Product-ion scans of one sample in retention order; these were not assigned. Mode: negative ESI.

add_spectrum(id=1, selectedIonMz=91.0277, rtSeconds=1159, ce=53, peaks=[(64.2103, 621), (75.6820, 651), (86.4622, 788), (91.0296, 1000)])

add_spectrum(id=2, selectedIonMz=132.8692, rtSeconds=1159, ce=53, peaks=[(68.9959, 856), (71.0141, 458), (91.9905, 221), (110.9373, 205), (115.0048, 383), (132.8691, 1000)])

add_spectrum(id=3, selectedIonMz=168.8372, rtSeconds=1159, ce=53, peaks=[(61.9883, 685), (74.9739, 664), (77.2552, 627), (86.7029, 775), (87.4137, 702), (91.9910, 1000), (115.5583, 646)])

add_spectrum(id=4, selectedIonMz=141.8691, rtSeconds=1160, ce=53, peaks=[(91.9897, 1000)])

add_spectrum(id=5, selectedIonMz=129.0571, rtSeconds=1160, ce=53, peaks=[(52.9118, 252), (78.9290, 325), (84.9438, 1000), (91.9930, 331), (103.1207, 307)])

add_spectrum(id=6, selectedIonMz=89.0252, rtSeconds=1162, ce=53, peaks=[(55.5110, 13), (57.7380, 13), (71.0139, 28), (87.0091, 17), (89.0251, 1000)])

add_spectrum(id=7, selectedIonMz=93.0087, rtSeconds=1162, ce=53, peaks=[(51.2303, 759), (58.9222, 826), (64.3239, 912), (78.4173, 1000), (85.7055, 972), (90.1968, 853)])

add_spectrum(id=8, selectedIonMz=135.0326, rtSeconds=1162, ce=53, peaks=[(65.0145, 486), (66.0098, 205), (89.0253, 263), (92.0262, 1000), (95.0875, 80), (135.0327, 738)])

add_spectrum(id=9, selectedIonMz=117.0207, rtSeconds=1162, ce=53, peaks=[(73.0297, 1000), (82.0797, 70), (91.9908, 104), (99.9268, 79), (117.0209, 209)])

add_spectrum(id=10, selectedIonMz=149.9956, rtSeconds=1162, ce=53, peaks=[(51.6504, 781), (52.8854, 768), (56.3783, 647), (56.5228, 847), (60.2194, 859), (65.7712, 1000), (69.1416, 650), (72.3473, 913), (102.9330, 815), (109.1841, 878), (115.2560, 986), (125.7718, 841)])

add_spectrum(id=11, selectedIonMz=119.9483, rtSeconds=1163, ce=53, peaks=[(56.8223, 43), (61.9884, 1000), (66.5607, 49), (69.9605, 45), (70.1122, 48)])

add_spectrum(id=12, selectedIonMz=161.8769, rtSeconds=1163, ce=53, peaks=[(52.9359, 249), (56.9326, 254), (56.9397, 285), (63.0732, 235), (65.0626, 213), (91.9901, 345), (131.0304, 317), (143.8666, 1000), (160.1074, 273), (161.8772, 926)])

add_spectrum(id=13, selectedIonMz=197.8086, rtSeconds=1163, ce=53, peaks=[(61.9884, 330), (67.0638, 35), (91.9893, 62), (160.8435, 398), (162.8404, 1000), (197.8086, 300)])

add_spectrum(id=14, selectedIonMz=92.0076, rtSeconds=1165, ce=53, peaks=[(50.1021, 854), (50.1166, 868), (62.1836, 838), (64.9532, 848), (79.1793, 1000)])

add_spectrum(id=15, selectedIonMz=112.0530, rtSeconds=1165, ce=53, peaks=[(55.6478, 26), (55.7384, 29), (58.7816, 27), (67.6530, 32), (72.5376, 35), (80.4039, 32), (91.9921, 63), (94.4223, 30), (95.5483, 31), (112.0531, 1000)])

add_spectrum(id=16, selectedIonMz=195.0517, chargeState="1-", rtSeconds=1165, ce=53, peaks=[(50.3953, 195), (51.6887, 214), (56.3993, 239), (59.0138, 1000), (71.0142, 354)])

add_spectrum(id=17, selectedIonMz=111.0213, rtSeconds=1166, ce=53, peaks=[(55.9181, 177), (78.9594, 509), (84.0436, 193), (111.0211, 1000)])

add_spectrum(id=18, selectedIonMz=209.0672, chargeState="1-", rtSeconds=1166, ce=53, peaks=[(59.9101, 785), (61.9884, 1000), (105.9363, 961), (204.8167, 929)])

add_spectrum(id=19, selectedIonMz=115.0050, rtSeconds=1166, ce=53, peaks=[(60.2064, 907), (65.6759, 890), (70.7815, 935), (74.0210, 882), (95.3956, 1000)])

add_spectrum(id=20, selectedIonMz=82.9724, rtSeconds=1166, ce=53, peaks=[(50.4436, 966), (53.9578, 830), (54.8086, 988), (56.5485, 888), (65.3764, 1000), (66.7973, 964), (67.7231, 858), (75.4018, 965)])

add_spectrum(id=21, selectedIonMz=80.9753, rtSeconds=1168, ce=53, peaks=[(56.9309, 971), (58.3247, 988), (65.1080, 1000)])

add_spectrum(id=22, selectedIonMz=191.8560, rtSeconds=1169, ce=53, peaks=[(56.5707, 44), (61.9884, 1000), (74.2775, 51), (80.1846, 52), (84.7134, 43), (94.2465, 48), (96.2951, 43), (96.7857, 48), (113.2335, 49), (129.1833, 59), (143.2652, 52), (145.8635, 492), (163.8736, 295), (188.3412, 62)])

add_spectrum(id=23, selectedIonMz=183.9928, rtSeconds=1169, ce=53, peaks=[(57.9757, 218), (68.9958, 1000), (69.9993, 514), (91.9926, 185), (113.9903, 188)])

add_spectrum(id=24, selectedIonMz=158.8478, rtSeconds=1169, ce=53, peaks=[(91.9907, 254), (95.0557, 228), (123.9119, 301), (130.1441, 240), (158.8481, 1000)])

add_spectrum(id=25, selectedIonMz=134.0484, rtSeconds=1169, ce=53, peaks=[(56.0158, 149), (92.0261, 310), (107.0372, 507), (134.0490, 1000)])

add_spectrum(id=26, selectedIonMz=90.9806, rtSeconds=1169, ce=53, peaks=[(51.3351, 976), (51.9339, 848), (55.2433, 937), (56.1944, 848), (80.8725, 1000)])

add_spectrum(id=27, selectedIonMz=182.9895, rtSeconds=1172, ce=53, peaks=[(68.9959, 1000), (112.9871, 228)])

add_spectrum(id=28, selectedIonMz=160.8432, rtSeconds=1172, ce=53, peaks=[(54.3430, 15), (59.8455, 17), (62.1655, 18), (91.9912, 19), (149.1614, 21), (160.8435, 1000)])

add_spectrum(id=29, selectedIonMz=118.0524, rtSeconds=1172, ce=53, peaks=[(56.8193, 266), (61.3074, 287), (74.0252, 1000), (83.9296, 376), (91.1386, 326), (118.0528, 327)])

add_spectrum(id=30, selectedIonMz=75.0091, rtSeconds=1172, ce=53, peaks=[(59.7629, 106), (72.7189, 115), (75.0090, 1000)])

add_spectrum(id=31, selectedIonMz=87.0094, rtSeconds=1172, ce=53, peaks=[(57.0665, 828), (63.2756, 960), (74.3634, 1000)])

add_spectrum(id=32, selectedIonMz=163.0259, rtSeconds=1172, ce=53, peaks=[(61.9883, 1000), (75.1026, 253), (91.9904, 910), (91.9955, 278), (152.8276, 316), (156.1985, 261)])

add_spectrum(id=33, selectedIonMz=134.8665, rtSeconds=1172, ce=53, peaks=[(65.0145, 468), (66.0098, 240), (89.0250, 170), (91.9904, 119), (92.0263, 1000), (134.8667, 395)])

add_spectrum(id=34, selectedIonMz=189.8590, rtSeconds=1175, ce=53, peaks=[(61.9884, 1000), (143.8666, 612), (161.8771, 419), (189.8589, 70)])

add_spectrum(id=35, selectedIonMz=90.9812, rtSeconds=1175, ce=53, peaks=[(52.9286, 738), (62.9546, 791), (66.9846, 1000), (72.1715, 949)])

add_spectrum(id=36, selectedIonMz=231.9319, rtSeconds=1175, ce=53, peaks=[(61.9884, 1000), (99.9270, 531), (115.9223, 327), (115.9305, 221), (121.0541, 259)])

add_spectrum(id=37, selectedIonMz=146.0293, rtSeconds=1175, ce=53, peaks=[(51.1921, 386), (53.7731, 342), (57.3506, 384), (61.9886, 1000), (127.4214, 448)])

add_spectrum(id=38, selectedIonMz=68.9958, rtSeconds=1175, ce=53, peaks=[(59.4974, 933), (59.5766, 1000)])

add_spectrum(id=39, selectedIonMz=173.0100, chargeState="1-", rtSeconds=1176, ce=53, peaks=[(54.4557, 699), (81.8221, 769), (111.9534, 765), (154.1088, 708), (154.9496, 1000)])

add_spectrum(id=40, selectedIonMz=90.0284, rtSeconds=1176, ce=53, peaks=[(57.5898, 353), (59.3806, 417), (64.0857, 379), (76.2018, 408), (90.0286, 1000)])

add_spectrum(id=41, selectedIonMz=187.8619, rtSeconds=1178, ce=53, peaks=[(61.9883, 1000), (141.8693, 664), (159.8799, 438), (187.8622, 66)])

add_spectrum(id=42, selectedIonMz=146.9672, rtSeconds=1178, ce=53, peaks=[(61.9883, 1000)])

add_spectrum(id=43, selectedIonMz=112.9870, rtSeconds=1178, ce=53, peaks=[(68.9958, 1000), (112.9871, 33)])

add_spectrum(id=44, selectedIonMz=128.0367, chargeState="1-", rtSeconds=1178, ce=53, peaks=[(54.5705, 32), (60.6644, 45), (72.3269, 42), (75.4939, 42), (91.9888, 43), (116.9732, 56), (119.7575, 46), (128.0369, 1000)])

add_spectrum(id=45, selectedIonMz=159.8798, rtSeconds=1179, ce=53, peaks=[(61.9884, 589), (91.9929, 169), (141.8696, 1000), (159.8799, 605)])

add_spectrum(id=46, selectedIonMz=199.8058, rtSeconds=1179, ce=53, peaks=[(61.9886, 767), (62.9011, 392), (91.9892, 625), (91.9941, 715), (152.9302, 436), (162.8406, 1000), (164.8384, 826)])

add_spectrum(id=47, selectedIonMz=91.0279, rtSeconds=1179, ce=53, peaks=[(51.5858, 806), (55.8321, 771), (61.7691, 788), (63.0819, 1000)])

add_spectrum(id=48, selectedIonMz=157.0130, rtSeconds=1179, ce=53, peaks=[(52.0027, 302), (89.0253, 1000), (91.9932, 486), (99.1038, 426), (143.0378, 360)])

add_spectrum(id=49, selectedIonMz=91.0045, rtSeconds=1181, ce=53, peaks=[(75.5549, 1000), (79.0002, 905), (87.8982, 864)])

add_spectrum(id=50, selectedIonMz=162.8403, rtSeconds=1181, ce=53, peaks=[(61.9883, 50), (79.9178, 17), (126.0634, 19), (157.1709, 20), (162.8405, 1000)])

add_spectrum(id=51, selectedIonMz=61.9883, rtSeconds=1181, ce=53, peaks=[(61.9884, 1000)])

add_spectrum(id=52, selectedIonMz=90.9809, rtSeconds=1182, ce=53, peaks=[(63.4978, 1000)])

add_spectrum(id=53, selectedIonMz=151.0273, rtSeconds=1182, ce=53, peaks=[(91.9895, 942), (91.9944, 615), (108.0216, 633), (145.8651, 517), (151.0269, 1000)])

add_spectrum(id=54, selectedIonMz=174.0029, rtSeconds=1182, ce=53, peaks=[(53.1029, 84), (58.2936, 94), (61.9883, 1000), (87.2986, 93), (91.9921, 173), (157.3514, 110)])

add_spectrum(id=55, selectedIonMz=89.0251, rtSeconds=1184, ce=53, peaks=[(53.1485, 16), (55.7846, 13), (71.0141, 27), (86.7094, 15), (87.0094, 26), (89.0251, 1000)])

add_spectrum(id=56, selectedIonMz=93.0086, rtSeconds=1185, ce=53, peaks=[(50.6327, 602), (51.2415, 572), (52.8210, 651), (56.5613, 684), (57.5178, 615), (62.8459, 567), (66.7735, 604), (72.5739, 691), (93.0104, 1000)])

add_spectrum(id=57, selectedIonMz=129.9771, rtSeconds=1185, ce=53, peaks=[(53.9335, 31), (61.9884, 1000), (62.9188, 36), (71.9047, 35), (88.0414, 39), (115.0206, 35)])

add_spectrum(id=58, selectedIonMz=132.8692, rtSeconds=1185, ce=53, peaks=[(68.9960, 370), (71.0140, 470), (72.9935, 207), (91.9894, 188), (115.0051, 750), (132.8693, 1000)])

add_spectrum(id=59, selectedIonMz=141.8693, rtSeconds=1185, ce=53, peaks=[(77.9196, 906), (91.9906, 888), (97.8693, 912), (137.1467, 1000)])

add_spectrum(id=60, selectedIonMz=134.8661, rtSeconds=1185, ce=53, peaks=[(65.0145, 400), (66.0099, 186), (89.0254, 210), (91.9903, 92), (92.0262, 1000), (130.8625, 73), (134.8668, 540)])

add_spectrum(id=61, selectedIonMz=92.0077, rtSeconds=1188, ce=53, peaks=[(50.7892, 886), (52.3238, 861), (55.5912, 1000), (57.4734, 833), (78.9491, 965)])

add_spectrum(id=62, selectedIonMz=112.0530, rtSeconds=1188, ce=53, peaks=[(97.7268, 40), (112.0531, 1000)])

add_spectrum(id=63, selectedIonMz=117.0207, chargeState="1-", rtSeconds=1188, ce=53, peaks=[(73.0297, 1000), (91.9915, 48), (99.0101, 62), (99.9272, 41), (117.0207, 264)])

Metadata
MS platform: Thermo Q Exactive Orbitrap
Preparation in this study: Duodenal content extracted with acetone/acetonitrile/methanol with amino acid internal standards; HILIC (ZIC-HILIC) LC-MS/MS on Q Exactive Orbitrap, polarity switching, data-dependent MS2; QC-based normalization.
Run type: pooled QC
Sample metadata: sample source: Quality Control; treatment group: Quality Control; material: Duodenum; chromatography: HILIC; Merck SeQuant ZIC-HILIC (150 x 2.1 mm, 5 µm)
Project: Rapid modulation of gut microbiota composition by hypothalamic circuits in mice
